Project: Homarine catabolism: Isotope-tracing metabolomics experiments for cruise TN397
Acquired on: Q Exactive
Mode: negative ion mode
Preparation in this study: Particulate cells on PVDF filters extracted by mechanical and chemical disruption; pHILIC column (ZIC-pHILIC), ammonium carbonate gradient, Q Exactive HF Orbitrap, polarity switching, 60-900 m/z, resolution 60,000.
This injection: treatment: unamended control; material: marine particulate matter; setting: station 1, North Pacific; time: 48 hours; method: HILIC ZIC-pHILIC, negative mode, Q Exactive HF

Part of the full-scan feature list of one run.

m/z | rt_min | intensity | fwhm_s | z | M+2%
149.0541 | 4.20 | 6.8e4 | 15 | - | -
473.2834 | 4.20 | 4.4e4 | 7 | - | -
72.0079 | 4.23 | 1.0e5 | 77 | - | -
61.0270 | 4.23 | 1.0e5 | 17 | - | -
108.0446 | 4.23 | 6.7e4 | 62 | - | -
316.7393 | 4.24 | 1.9e5 | 8 | - | -
249.0982 | 4.24 | 6.2e4 | 16 | - | -
112.0141 | 4.24 | 5.4e4 | 20 | - | -
61.9980 | 4.28 | 1.2e5 | 9 | - | -
222.9694 | 4.28 | 5.2e4 | 17 | - | -
158.0353 | 4.28 | 4.8e4 | 6 | - | -
117.0194 | 4.29 | 1.3e5 | 13 | - | -
228.0888 | 4.29 | 8.6e4 | 19 | - | -
96.0192 | 4.31 | 7.5e4 | 9 | - | -
227.1048 | 4.31 | 7.3e4 | 23 | - | -
209.9487 | 4.32 | 4.0e5 | 13 | - | -
560.8756 | 4.32 | 8.0e4 | 13 | - | -
78.9177 | 4.32 | 6.7e4 | 35 | - | -
132.0386 | 4.32 | 6.5e4 | 20 | - | -
62.9842 | 4.34 | 2.6e5 | 15 | - | -
273.0765 | 4.34 | 1.1e5 | 22 | - | -
226.9285 | 4.34 | 5.8e4 | 10 | - | -
211.9461 | 4.34 | 5.3e4 | 7 | - | -
146.9650 | 4.35 | 1.9e5 | 18 | - | -
93.0195 | 4.35 | 5.9e4 | 6 | - | -
61.9779 | 4.37 | 1.0e5 | 16 | - | -
115.0057 | 4.37 | 6.3e4 | 60 | - | -
63.9913 | 4.38 | 3.7e5 | 17 | - | -
213.0735 | 4.38 | 9.6e4 | 23 | - | -
61.9613 | 4.40 | 1.5e5 | 17 | - | -
62.0125 | 4.40 | 1.3e5 | 16 | - | -
243.0998 | 4.40 | 8.2e4 | 32 | - | -
131.0434 | 4.40 | 7.1e4 | 33 | - | -
199.1700 | 4.40 | 6.3e4 | 12 | - | -
159.0305 | 4.40 | 5.8e4 | 8 | - | -
103.0389 | 4.40 | 4.4e4 | 10 | - | -
87.0440 | 4.41 | 4.2e5 | 45 | - | -
61.0013 | 4.41 | 3.5e5 | 12 | - | -
61.0360 | 4.41 | 1.4e5 | 7 | - | -
116.9334 | 4.43 | 3.3e5 | 41 | - | -
